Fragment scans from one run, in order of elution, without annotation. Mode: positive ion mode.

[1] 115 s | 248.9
164.9 ... 1.000
201.9 ... 0.646
215.9 ... 0.571
134.9 ... 0.564
200.9 ... 0.564
191.9 ... 0.556
172.9 ... 0.526
178.9 ... 0.504
155.9 ... 0.496
158.9 ... 0.489
162.9 ... 0.489
135.0 ... 0.466
201.4 ... 0.466
154.9 ... 0.459

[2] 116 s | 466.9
352.9 ... 1.000
370.9 ... 0.942
314.8 ... 0.430
368.9 ... 0.422
395.5 ... 0.359
316.9 ... 0.350
341.9 ... 0.336
341.2 ... 0.318
303.4 ... 0.314
330.3 ... 0.305
350.9 ... 0.301
398.9 ... 0.301
285.4 ... 0.296
351.4 ... 0.296

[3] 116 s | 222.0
101.9 ... 1.000
134.9 ... 0.832
208.9 ... 0.768
136.0 ... 0.497
182.9 ... 0.445
183.9 ... 0.400
178.9 ... 0.394
141.0 ... 0.387
152.9 ... 0.387
153.0 ... 0.368
171.0 ... 0.355
177.0 ... 0.348
176.9 ... 0.342
116.9 ... 0.335

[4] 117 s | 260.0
236.9 ... 1.000
200.9 ... 0.800
116.0 ... 0.527
218.9 ... 0.504
134.0 ... 0.435
234.9 ... 0.404
153.0 ... 0.381
198.9 ... 0.327
192.4 ... 0.289
116.9 ... 0.285
143.0 ... 0.281
141.0 ... 0.273
125.0 ... 0.261
135.0 ... 0.254

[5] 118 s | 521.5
442.5 ... 1.000
498.5 ... 0.945
396.0 ... 0.862
425.9 ... 0.771
501.5 ... 0.688
480.5 ... 0.661
507.5 ... 0.661
441.5 ... 0.633
508.0 ... 0.633
517.0 ... 0.633
409.1 ... 0.624
427.3 ... 0.615
329.5 ... 0.596
423.8 ... 0.587

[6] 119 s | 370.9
329.9 ... 1.000
275.9 ... 0.742
370.9 ... 0.511
329.4 ... 0.444
309.0 ... 0.438
368.9 ... 0.438
217.0 ... 0.433
330.4 ... 0.421
250.9 ... 0.405
337.4 ... 0.399
270.9 ... 0.393
317.4 ... 0.388
252.4 ... 0.382
264.9 ... 0.382

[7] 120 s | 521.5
442.5 ... 1.000
397.4 ... 0.655
516.5 ... 0.637
481.0 ... 0.628
389.3 ... 0.620
386.8 ... 0.602
387.9 ... 0.602
395.5 ... 0.602
424.5 ... 0.602
428.8 ... 0.602
386.3 ... 0.593
414.9 ... 0.575
469.5 ... 0.575
339.5 ... 0.566

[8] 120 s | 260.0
212.9 ... 1.000
143.0 ... 0.909
107.0 ... 0.896
125.0 ... 0.706
198.9 ... 0.686
255.0 ... 0.660
194.9 ... 0.654
235.0 ... 0.588
134.0 ... 0.529
155.9 ... 0.510
225.9 ... 0.490
155.5 ... 0.458
176.9 ... 0.458
224.4 ... 0.458

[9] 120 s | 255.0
234.9 ... 1.000
253.0 ... 0.827
236.9 ... 0.741
216.9 ... 0.723
218.9 ... 0.523
200.9 ... 0.500
198.9 ... 0.477
248.9 ... 0.477
199.9 ... 0.427
165.9 ... 0.350
98.0 ... 0.345
201.9 ... 0.323
176.9 ... 0.318
194.9 ... 0.300

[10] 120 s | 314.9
260.9 ... 1.000
294.9 ... 0.931
296.9 ... 0.749
158.9 ... 0.654
276.9 ... 0.629
295.9 ... 0.585
86.9 ... 0.566
278.9 ... 0.566
253.9 ... 0.553
286.9 ... 0.541
263.9 ... 0.516
126.0 ... 0.465
243.9 ... 0.434
258.9 ... 0.434

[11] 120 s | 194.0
141.0 ... 1.000
116.9 ... 0.745
159.0 ... 0.545
134.5 ... 0.360
134.9 ... 0.360
153.0 ... 0.325
134.0 ... 0.315
150.4 ... 0.310
138.9 ... 0.305
148.9 ... 0.305
144.9 ... 0.290
107.0 ... 0.275
182.9 ... 0.275
127.0 ... 0.270

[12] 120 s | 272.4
230.9 ... 1.000
186.9 ... 0.857
242.9 ... 0.804
223.9 ... 0.786
200.4 ... 0.706
174.9 ... 0.688
175.9 ... 0.670
212.9 ... 0.625
231.9 ... 0.625
205.9 ... 0.616
198.0 ... 0.607
185.9 ... 0.598
269.9 ... 0.598
221.4 ... 0.571

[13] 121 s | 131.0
116.9 ... 1.000
120.9 ... 0.186
118.9 ... 0.175
98.1 ... 0.172
117.9 ... 0.164

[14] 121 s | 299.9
299.9 ... 1.000
224.9 ... 0.945
212.9 ... 0.782
177.0 ... 0.709
233.9 ... 0.700
248.9 ... 0.691
189.0 ... 0.655
213.9 ... 0.655
260.9 ... 0.627
269.9 ... 0.618
262.9 ... 0.609
214.9 ... 0.591
222.9 ... 0.591
257.2 ... 0.591

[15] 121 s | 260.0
198.9 ... 1.000
218.9 ... 0.950
236.9 ... 0.945
235.0 ... 0.786
107.0 ... 0.761
134.0 ... 0.711
143.0 ... 0.627
182.9 ... 0.498
125.0 ... 0.458
193.0 ... 0.423
165.0 ... 0.383
133.9 ... 0.373
185.9 ... 0.373
134.9 ... 0.348

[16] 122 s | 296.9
260.9 ... 1.000
278.9 ... 0.761
200.9 ... 0.674
186.9 ... 0.616
271.9 ... 0.609
223.9 ... 0.558
264.6 ... 0.558
160.0 ... 0.529
240.9 ... 0.515
296.9 ... 0.515
143.0 ... 0.500
280.9 ... 0.493
154.4 ... 0.486
220.9 ... 0.486

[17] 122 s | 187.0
134.0 ... 1.000
141.0 ... 0.976
126.0 ... 0.944
178.9 ... 0.754
177.0 ... 0.714
125.5 ... 0.698
134.9 ... 0.619
134.1 ... 0.611
125.0 ... 0.587
143.0 ... 0.556
160.9 ... 0.556
98.0 ... 0.532
116.9 ... 0.516
121.0 ... 0.516

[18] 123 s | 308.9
254.9 ... 1.000
252.9 ... 0.803
269.9 ... 0.707
282.9 ... 0.707
238.4 ... 0.694
251.9 ... 0.675
288.9 ... 0.567
223.4 ... 0.554
215.9 ... 0.535
220.9 ... 0.522
290.9 ... 0.484
224.9 ... 0.465
291.4 ... 0.465
226.9 ... 0.458

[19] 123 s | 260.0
134.0 ... 1.000
143.0 ... 0.534
218.9 ... 0.511
198.9 ... 0.481
237.0 ... 0.477
200.9 ... 0.469
253.0 ... 0.447
230.9 ... 0.431
234.9 ... 0.324
107.0 ... 0.321
216.9 ... 0.309
125.1 ... 0.302
116.0 ... 0.290
173.0 ... 0.282

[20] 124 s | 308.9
269.9 ... 1.000
221.9 ... 0.889
254.9 ... 0.667
277.0 ... 0.603
229.4 ... 0.595
231.9 ... 0.595
233.9 ... 0.595
207.4 ... 0.587
273.9 ... 0.587
201.9 ... 0.580
210.9 ... 0.571
268.9 ... 0.563
290.9 ... 0.563
308.9 ... 0.548

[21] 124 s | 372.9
336.9 ... 1.000
180.9 ... 0.735
302.0 ... 0.682
354.9 ... 0.659
364.4 ... 0.606
315.4 ... 0.591
323.9 ... 0.583
318.3 ... 0.568
338.8 ... 0.568
301.1 ... 0.553
290.9 ... 0.545
352.4 ... 0.538
259.9 ... 0.530
316.0 ... 0.523

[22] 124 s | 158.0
107.0 ... 1.000
134.0 ... 0.914
134.9 ... 0.852
116.0 ... 0.651
98.5 ... 0.564
99.0 ... 0.564
139.0 ... 0.517
153.0 ... 0.469
125.0 ... 0.421
143.0 ... 0.392
141.0 ... 0.387
116.9 ... 0.364
126.0 ... 0.354
121.0 ... 0.349

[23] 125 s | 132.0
116.9 ... 1.000
98.5 ... 0.538
117.0 ... 0.538
125.5 ... 0.538
107.0 ... 0.521
98.0 ... 0.487
116.0 ... 0.412
120.9 ... 0.353
117.9 ... 0.101

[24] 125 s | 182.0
116.9 ... 1.000
134.9 ... 0.973
125.0 ... 0.746
143.0 ... 0.746
122.9 ... 0.616
98.0 ... 0.611
107.0 ... 0.611
134.0 ... 0.567
164.0 ... 0.546
135.0 ... 0.411
141.0 ... 0.406
101.9 ... 0.378
134.0 ... 0.373
118.0 ... 0.362

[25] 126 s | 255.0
236.9 ... 1.000
231.4 ... 0.943
216.9 ... 0.852
200.9 ... 0.830
198.9 ... 0.795
234.9 ... 0.699
158.9 ... 0.528
137.0 ... 0.500
165.9 ... 0.398
165.9 ... 0.369
253.0 ... 0.364
247.9 ... 0.358
249.0 ... 0.358
175.9 ... 0.352

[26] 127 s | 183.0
125.0 ... 1.000
134.0 ... 0.892
116.9 ... 0.698
107.0 ... 0.663
98.0 ... 0.636
143.0 ... 0.628
120.9 ... 0.488
175.0 ... 0.380
136.9 ... 0.322
140.0 ... 0.322
148.9 ... 0.322
125.0 ... 0.287
139.0 ... 0.256
108.0 ... 0.252

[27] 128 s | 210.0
159.0 ... 1.000
125.0 ... 0.902
141.0 ... 0.805
177.0 ... 0.805
116.0 ... 0.631
107.0 ... 0.625
122.9 ... 0.600
89.0 ... 0.595
134.0 ... 0.569
116.9 ... 0.482
117.0 ... 0.405
194.9 ... 0.405
98.0 ... 0.359
137.9 ... 0.359

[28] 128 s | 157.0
143.0 ... 1.000
116.0 ... 0.945
134.9 ... 0.861
107.0 ... 0.792
153.0 ... 0.762
98.5 ... 0.713
89.0 ... 0.688
116.9 ... 0.678
134.0 ... 0.634
125.0 ... 0.549
98.0 ... 0.431
120.9 ... 0.371
147.5 ... 0.366
116.0 ... 0.356

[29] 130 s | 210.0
134.0 ... 1.000
122.9 ... 0.981
159.0 ... 0.954
141.0 ... 0.848
89.5 ... 0.792
116.0 ... 0.783
125.0 ... 0.714
143.0 ... 0.682
98.0 ... 0.641
107.5 ... 0.641
89.0 ... 0.576
107.0 ... 0.571
134.9 ... 0.548
127.9 ... 0.544

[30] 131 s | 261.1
134.0 ... 1.000
171.0 ... 0.915
116.0 ... 0.907
218.9 ... 0.892
237.0 ... 0.729
175.0 ... 0.604
185.9 ... 0.574
201.9 ... 0.574
230.0 ... 0.574
146.9 ... 0.527
183.4 ... 0.527
212.9 ... 0.512
194.9 ... 0.504
216.0 ... 0.504

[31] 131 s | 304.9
212.9 ... 1.000
263.9 ... 0.952
249.9 ... 0.889
237.9 ... 0.810
227.9 ... 0.793
245.9 ... 0.635
186.4 ... 0.595
260.9 ... 0.571
196.4 ... 0.532
268.9 ... 0.524
118.0 ... 0.516
255.9 ... 0.516
261.9 ... 0.516
253.4 ... 0.508

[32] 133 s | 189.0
177.0 ... 1.000
116.9 ... 0.973
148.9 ... 0.651
98.0 ... 0.477
121.0 ... 0.440
134.1 ... 0.422
159.0 ... 0.413
178.9 ... 0.413
149.1 ... 0.404
153.0 ... 0.385
173.2 ... 0.385
132.0 ... 0.376
113.9 ... 0.367
134.9 ... 0.367

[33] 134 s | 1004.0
944.0 ... 1.000
792.0 ... 0.266
946.0 ... 0.245
943.8 ... 0.241
294.9 ... 0.224
895.1 ... 0.216
804.7 ... 0.208
785.7 ... 0.183
568.5 ... 0.178
945.0 ... 0.178
125.9 ... 0.170
795.8 ... 0.141
945.1 ... 0.120
945.2 ... 0.120

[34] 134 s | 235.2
176.9 ... 1.000
186.9 ... 1.000
200.9 ... 0.991
198.9 ... 0.754
199.9 ... 0.658
162.0 ... 0.640
168.6 ... 0.640
194.0 ... 0.588
193.0 ... 0.579
102.0 ... 0.562
185.9 ... 0.553
216.9 ... 0.553
234.9 ... 0.553
211.5 ... 0.535

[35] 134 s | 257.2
200.9 ... 1.000
236.9 ... 0.859
255.0 ... 0.694
234.9 ... 0.638
212.9 ... 0.506
218.9 ... 0.413
158.9 ... 0.349
177.4 ... 0.349
198.9 ... 0.349
231.9 ... 0.340
157.4 ... 0.328
238.0 ... 0.298
154.0 ... 0.294
174.0 ... 0.281

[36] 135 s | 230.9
182.9 ... 1.000
200.9 ... 0.884
168.9 ... 0.834
221.9 ... 0.661
160.9 ... 0.653
125.0 ... 0.620
211.9 ... 0.604
204.0 ... 0.570
182.9 ... 0.554
162.0 ... 0.545
156.9 ... 0.529
173.9 ... 0.529
146.9 ... 0.521
181.9 ... 0.521

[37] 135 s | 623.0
623.0 ... 1.000
540.0 ... 0.574
438.3 ... 0.493
434.2 ... 0.473
466.3 ... 0.426
551.2 ... 0.426
108.0 ... 0.405
398.9 ... 0.385
457.3 ... 0.385
475.8 ... 0.385
447.9 ... 0.365
409.8 ... 0.358
330.0 ... 0.351
271.0 ... 0.345

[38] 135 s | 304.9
263.9 ... 1.000
245.9 ... 0.798
290.9 ... 0.705
218.9 ... 0.690
292.4 ... 0.619
237.9 ... 0.597
239.9 ... 0.597
240.4 ... 0.518
207.9 ... 0.482
202.4 ... 0.475
261.9 ... 0.475
216.9 ... 0.468
217.4 ... 0.468
281.9 ... 0.468

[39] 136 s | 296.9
233.9 ... 1.000
242.9 ... 0.863
296.9 ... 0.863
260.9 ... 0.802
212.9 ... 0.695
279.9 ... 0.649
227.4 ... 0.611
177.9 ... 0.595
215.9 ... 0.588
254.4 ... 0.565
259.9 ... 0.542
280.5 ... 0.542
268.4 ... 0.527
205.4 ... 0.519

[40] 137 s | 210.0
134.0 ... 1.000
143.0 ... 0.980
125.0 ... 0.772
159.0 ... 0.707
116.0 ... 0.639
141.0 ... 0.593
122.9 ... 0.518
89.0 ... 0.511
98.0 ... 0.446
177.0 ... 0.437
176.9 ... 0.362
164.0 ... 0.349
134.9 ... 0.342
169.0 ... 0.319

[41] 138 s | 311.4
269.9 ... 1.000
276.9 ... 0.683
299.9 ... 0.678
290.9 ... 0.539
263.9 ... 0.478
298.4 ... 0.461
118.0 ... 0.444
251.9 ... 0.439
297.9 ... 0.439
294.9 ... 0.422
280.9 ... 0.417
264.9 ... 0.400
184.0 ... 0.395
223.9 ... 0.389

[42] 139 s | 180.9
177.0 ... 1.000
171.0 ... 0.879
98.0 ... 0.811
116.9 ... 0.681
154.0 ... 0.578
134.9 ... 0.509
118.9 ... 0.500
131.0 ... 0.483
161.0 ... 0.483
108.1 ... 0.474
149.0 ... 0.466
159.0 ... 0.466
176.9 ... 0.457
100.9 ... 0.448

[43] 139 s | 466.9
352.9 ... 1.000
370.9 ... 0.534
369.9 ... 0.425
354.8 ... 0.380
319.5 ... 0.375
354.9 ... 0.362
418.4 ... 0.344
409.8 ... 0.330
317.8 ... 0.321
368.9 ... 0.317
321.9 ... 0.312
244.9 ... 0.303
290.9 ... 0.299
320.9 ... 0.299

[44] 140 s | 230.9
212.9 ... 1.000
144.0 ... 0.612
178.9 ... 0.585
155.9 ... 0.551
164.9 ... 0.463
191.9 ... 0.463
208.4 ... 0.463
194.5 ... 0.456
143.0 ... 0.449
99.0 ... 0.442
196.9 ... 0.442
109.1 ... 0.435
144.9 ... 0.435
193.9 ... 0.428

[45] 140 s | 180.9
134.9 ... 1.000
116.9 ... 0.842
153.0 ... 0.777
177.0 ... 0.685
122.0 ... 0.527
108.5 ... 0.402
123.0 ... 0.391
118.9 ... 0.370
101.0 ... 0.353
139.0 ... 0.310
143.0 ... 0.310
159.0 ... 0.310
175.0 ... 0.310
149.0 ... 0.288

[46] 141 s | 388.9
370.9 ... 1.000
292.9 ... 0.934
312.9 ... 0.841
260.9 ... 0.808
372.9 ... 0.609
276.9 ... 0.596
297.9 ... 0.543
352.9 ... 0.537
334.9 ... 0.503
329.3 ... 0.490
274.9 ... 0.483
354.9 ... 0.464
252.4 ... 0.457
279.9 ... 0.450

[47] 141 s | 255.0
216.9 ... 1.000
191.9 ... 0.863
198.9 ... 0.856
234.9 ... 0.849
236.9 ... 0.767
239.9 ... 0.760
253.0 ... 0.760
218.9 ... 0.726
193.9 ... 0.692
185.9 ... 0.651
198.9 ... 0.651
167.9 ... 0.609
98.0 ... 0.596
183.9 ... 0.575

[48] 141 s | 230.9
182.9 ... 1.000
200.9 ... 0.967
212.9 ... 0.940
230.9 ... 0.813
196.9 ... 0.586
162.5 ... 0.500
174.4 ... 0.500
199.9 ... 0.487
156.4 ... 0.467
195.4 ... 0.440
102.0 ... 0.433
134.0 ... 0.427
162.0 ... 0.427
168.9 ... 0.427

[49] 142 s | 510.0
388.9 ... 1.000
420.3 ... 0.652
376.4 ... 0.610
412.8 ... 0.593
398.9 ... 0.559
424.8 ... 0.551
398.5 ... 0.525
308.4 ... 0.517
446.8 ... 0.508
417.8 ... 0.500
457.3 ... 0.500
410.8 ... 0.491
493.2 ... 0.483
389.9 ... 0.458

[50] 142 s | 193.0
116.9 ... 1.000
134.9 ... 0.955
141.0 ... 0.928
155.8 ... 0.703
157.0 ... 0.622
153.0 ... 0.559
155.9 ... 0.559
178.0 ... 0.504
188.9 ... 0.496
104.9 ... 0.487
172.9 ... 0.487
177.0 ... 0.487
97.1 ... 0.459
102.0 ... 0.450

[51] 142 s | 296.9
296.9 ... 1.000
260.9 ... 0.797
242.9 ... 0.529
252.9 ... 0.529
210.9 ... 0.522
270.9 ... 0.515
215.9 ... 0.507
140.9 ... 0.493
263.0 ... 0.493
259.9 ... 0.486
185.9 ... 0.478
254.9 ... 0.464
268.0 ... 0.464
238.4 ... 0.457

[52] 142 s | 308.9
233.9 ... 1.000
270.4 ... 0.843
267.9 ... 0.815
263.4 ... 0.750
239.4 ... 0.731
269.9 ... 0.648
183.4 ... 0.639
202.5 ... 0.639
259.9 ... 0.639
260.9 ... 0.639
215.9 ... 0.629
259.9 ... 0.611
232.9 ... 0.602
278.4 ... 0.602

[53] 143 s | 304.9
227.9 ... 1.000
269.9 ... 0.863
263.9 ... 0.791
230.9 ... 0.693
260.9 ... 0.661
245.9 ... 0.653
176.9 ... 0.613
208.9 ... 0.589
243.9 ... 0.564
219.9 ... 0.548
199.0 ... 0.532
277.4 ... 0.532
252.9 ... 0.524
164.0 ... 0.516

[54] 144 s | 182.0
98.0 ... 1.000
134.0 ... 0.777
143.0 ... 0.741
171.0 ... 0.741
134.9 ... 0.734
116.9 ... 0.590
145.0 ... 0.568
120.9 ... 0.489
89.0 ... 0.482
160.0 ... 0.475
164.0 ... 0.475
173.0 ... 0.468
155.0 ... 0.460
105.1 ... 0.446

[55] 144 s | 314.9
276.9 ... 1.000
278.9 ... 0.785
228.9 ... 0.706
296.9 ... 0.655
290.9 ... 0.587
233.9 ... 0.542
294.9 ... 0.542
263.9 ... 0.514
314.9 ... 0.486
215.9 ... 0.418
207.9 ... 0.407
289.9 ... 0.401
291.9 ... 0.401
268.9 ... 0.396

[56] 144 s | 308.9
288.9 ... 1.000
290.9 ... 0.878
272.9 ... 0.732
251.9 ... 0.642
204.9 ... 0.618
299.9 ... 0.610
282.9 ... 0.602
252.9 ... 0.585
285.3 ... 0.577
204.9 ... 0.569
253.9 ... 0.561
221.9 ... 0.553
215.9 ... 0.545
269.9 ... 0.545

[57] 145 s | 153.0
116.9 ... 1.000
134.9 ... 0.708
153.0 ... 0.624
135.1 ... 0.280
134.0 ... 0.268
110.1 ... 0.256
136.9 ... 0.240
123.0 ... 0.212
118.8 ... 0.184
135.9 ... 0.172
153.2 ... 0.072
135.3 ... 0.068
114.6 ... 0.064
146.8 ... 0.024

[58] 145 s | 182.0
134.0 ... 1.000
125.0 ... 0.828
116.0 ... 0.669
134.9 ... 0.656
89.0 ... 0.596
143.0 ... 0.556
100.9 ... 0.477
107.0 ... 0.470
98.0 ... 0.450
153.0 ... 0.450
98.0 ... 0.437
114.0 ... 0.417
141.0 ... 0.384
176.9 ... 0.384

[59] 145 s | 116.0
76.7 ... 1.000

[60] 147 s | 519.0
498.5 ... 1.000
424.5 ... 0.496
442.5 ... 0.371
386.5 ... 0.346
330.9 ... 0.308
446.1 ... 0.296
463.0 ... 0.292
391.8 ... 0.279
422.3 ... 0.271
449.9 ... 0.271
411.9 ... 0.262
457.8 ... 0.262
429.9 ... 0.254
442.8 ... 0.254

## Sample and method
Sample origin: Homo sapiens
Mass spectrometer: maXis
Preparation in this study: Mucus samples analysed by UPLC-MS/MS on a maXis QTOF instrument.
Material: sinus mucus
Title: CF sinusitis samples
